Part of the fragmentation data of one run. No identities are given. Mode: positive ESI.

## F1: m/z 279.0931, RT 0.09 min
98.9717 100; 149.0163 15; 158.9892 18; 159.0253 83; 201.0369 12; 219.0443 18; 219.0798 23

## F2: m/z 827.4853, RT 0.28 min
89.0566 33; 133.0796 100; 177.1036 61; 283.1623 32; 327.1866 44; 371.2101 50; 415.2348 49; 432.2586 29; 459.2597 43; 476.2849 30; 503.2823 31; 818.6862 43; 818.9354 87; 821.4496 33; 821.7838 84; 822.9432 94; 823.1915 66; 823.4385 34

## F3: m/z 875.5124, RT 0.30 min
89.0605 3; 133.0857 9; 177.1115 6; 327.2012 3; 371.2253 4; 415.2526 4; 459.2789 3; 840.4985 7; 849.0109 34; 857.1884 3; 866.7443 5; 866.9939 8; 869.8377 4; 870.1540 4; 870.9995 10; 871.2494 12; 871.5000 6; 875.5115 100

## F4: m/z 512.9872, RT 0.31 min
87.0415 10; 89.0574 46; 133.0806 69; 177.1046 35; 195.1145 12; 221.1281 10; 239.1383 15; 283.1633 19; 327.1870 18; 371.2109 21; 415.2364 24; 459.2594 22; 495.9379 63; 496.2712 9; 501.6134 96; 501.9467 19; 503.2842 16; 507.2883 100

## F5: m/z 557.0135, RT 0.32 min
89.0613 35; 133.0864 61; 177.1116 31; 221.1381 9; 239.1489 13; 283.1747 16; 327.2010 17; 371.2278 18; 415.2531 20; 459.2800 21; 503.3043 16; 539.9830 38; 545.6595 86; 545.9940 15; 547.3293 12; 551.3350 99; 551.6692 18; 557.0103 100

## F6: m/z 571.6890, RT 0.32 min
89.0613 37; 133.0863 62; 177.1126 32; 221.1394 11; 283.1763 15; 327.2013 17; 371.2281 18; 415.2536 19; 459.2790 21; 503.3054 19; 547.3317 13; 554.6594 31; 554.9915 13; 560.3344 75; 560.6700 34; 566.0098 93; 566.3434 41; 571.6842 100

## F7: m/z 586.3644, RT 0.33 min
89.0610 28; 133.0863 52; 177.1123 28; 221.1383 9; 239.1482 9; 283.1745 14; 327.2008 14; 371.2275 17; 415.2532 17; 459.2789 15; 503.3061 15; 547.3315 11; 569.3342 23; 575.0099 62; 575.3442 23; 580.6854 85; 581.0199 31; 586.3604 100

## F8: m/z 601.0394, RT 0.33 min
89.0610 23; 133.0862 39; 177.1122 23; 221.1387 7; 239.1490 6; 283.1740 8; 327.2012 11; 371.2268 12; 415.2531 12; 459.2787 14; 503.3061 12; 547.3314 9; 584.0096 14; 589.6851 51; 590.0188 14; 595.3604 78; 595.6929 24; 601.0353 100

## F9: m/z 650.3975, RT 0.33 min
89.0610 13; 133.0861 28; 177.1117 15; 195.1219 5; 221.1375 5; 239.1480 8; 283.1741 9; 287.1491 6; 327.2009 8; 331.1746 7; 371.2259 7; 375.2007 6; 415.2521 7; 419.2246 6; 459.2793 6; 633.3668 61; 641.8798 100; 650.3920 98

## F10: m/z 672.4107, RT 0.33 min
89.0612 12; 133.0864 26; 177.1122 15; 221.1380 4; 239.1488 7; 283.1745 8; 287.1481 6; 327.2013 8; 331.1745 6; 371.2269 7; 375.2001 6; 415.2524 6; 419.2246 6; 459.2794 5; 463.2523 4; 655.3798 56; 663.8929 100; 672.4050 100

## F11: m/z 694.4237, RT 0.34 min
89.0612 8; 133.0861 18; 177.1117 10; 221.1384 3; 239.1488 4; 283.1743 5; 287.1477 3; 327.2002 5; 331.1745 4; 371.2266 5; 375.1987 4; 415.2509 4; 419.2268 4; 459.2791 3; 463.2520 3; 677.3923 38; 685.9050 81; 694.4172 100

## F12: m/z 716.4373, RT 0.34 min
89.0613 5; 133.0860 10; 177.1115 6; 239.1501 2; 283.1754 3; 327.1997 4; 331.1744 2; 371.2277 3; 375.2014 2; 415.2526 3; 419.2250 2; 459.2802 2; 463.2530 2; 699.4056 22; 707.9190 60; 716.4270 100

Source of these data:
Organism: Rattus norvegicus
Sample: method: RP LC-QTOF; material: plasma; sex: Male; time: 4 week of age; strain: low capacity runner (LCR); treatment: untrained control
Project: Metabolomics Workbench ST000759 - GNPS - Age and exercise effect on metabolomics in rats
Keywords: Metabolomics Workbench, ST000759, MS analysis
